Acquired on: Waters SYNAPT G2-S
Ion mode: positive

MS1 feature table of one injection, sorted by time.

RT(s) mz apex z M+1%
1083 195.1570 1.2e3 - -
1083 813.6051 5.5e2 - -
1083 811.5925 5.4e2 - -
1083 834.6043 4.0e2 - -
1083 547.4017 3.8e2 - -
1088 752.2412 1.5e3 - -
1088 415.2522 1.3e3 - -
1088 439.2011 9.8e2 - -
1088 402.3603 9.1e2 - -
1088 363.3091 8.2e2 - -
1088 208.0331 8.1e2 - -
1088 362.3693 7.7e2 - -
1088 603.5371 7.1e2 - -
1088 298.3460 6.1e2 - -
1088 750.5332 5.5e2 - -
1088 549.4905 5.5e2 - -
1088 225.1595 5.4e2 - -
1088 577.3657 5.0e2 - -
1088 808.7419 5.0e2 - -
1088 153.0915 5.0e2 - -
1088 118.0657 4.7e2 - -
1092 178.1225 8.6e2 - -
1092 788.5997 8.5e2 - -
1092 309.1906 7.4e2 - -
1092 247.1832 7.3e2 - -
1092 170.1313 7.1e2 - -
1092 250.1810 6.6e2 - -
1092 696.6399 5.6e2 - -
1092 248.0586 5.4e2 - -
1092 281.1010 4.8e2 - -
1092 284.2954 4.5e2 - -
1092 324.2310 4.4e2 - -
1092 164.1078 4.4e2 - -
1092 477.3024 4.3e2 - -
1092 760.5881 4.2e2 - -
1095 537.1646 3.5e3 - -
1095 214.2528 1.9e3 - -
1095 103.0757 5.9e2 - -
1095 644.4990 5.6e2 - -
1095 843.6934 5.2e2 - -
1095 202.1801 5.0e2 - -
1095 740.4630 4.9e2 - -
1095 198.1853 4.2e2 - -
1095 773.5765 3.8e2 - -
1095 694.1776 3.3e2 - -
1100 199.1808 1.2e3 - -
1100 564.3566 9.2e2 - -
1100 225.1958 8.7e2 - -
1100 752.2202 8.0e2 - -
1100 792.6682 7.7e2 - -
1100 441.3206 6.0e2 - -
1100 285.2895 4.7e2 - -
1100 297.2977 4.6e2 - -
1100 428.3746 4.1e2 - -
1104 362.3654 7.7e2 - -
1104 688.5204 5.8e2 - -
1104 210.1539 5.6e2 - -
1104 651.1422 5.1e2 - -
1104 335.1669 5.1e2 - -
1104 401.9829 4.5e2 - -
1104 254.1397 4.4e2 - -
1109 324.3255 2.1e3 - -
1109 241.2353 1.4e3 - -
1109 489.0546 1.4e3 - -
1109 837.2220 9.8e2 - -
1109 354.2841 8.5e2 - -
1109 552.6348 6.8e2 - -
1109 520.1375 6.7e2 - -
1109 193.1701 6.5e2 - -
1109 503.3060 5.6e2 - -
1109 196.1691 5.3e2 - -
1109 185.1648 5.2e2 - -
1109 708.1326 4.5e2 - -
1112 237.1962 1.8e3 - -
1112 512.4133 9.3e2 - -
1112 808.7318 7.2e2 - -
1112 299.1614 5.0e2 - -
1112 335.3409 4.1e2 - -
1112 272.2576 3.5e2 - -
1112 653.4137 3.4e2 - -
1117 268.2631 3.6e3 - -
1117 268.2996 1.3e3 - -
1117 607.3921 1.1e3 - -
1117 237.1601 1.1e3 - -
1117 549.4842 7.0e2 - -
1117 672.5250 6.1e2 - -
1117 690.1912 5.3e2 - -
1117 777.5721 4.8e2 - -
1117 552.5047 4.0e2 - -
1117 291.9949 4.0e2 - -
1117 181.1581 3.9e2 - -
1121 210.1850 1.4e3 - -
1121 182.1906 1.3e3 - -
1121 432.2790 1.0e3 - -
1121 520.3306 9.7e2 - -
1121 838.2378 9.6e2 - -
1121 320.2938 7.6e2 - -
1121 824.7625 6.5e2 - -
1121 162.0918 6.2e2 - -
1121 195.1128 6.1e2 - -
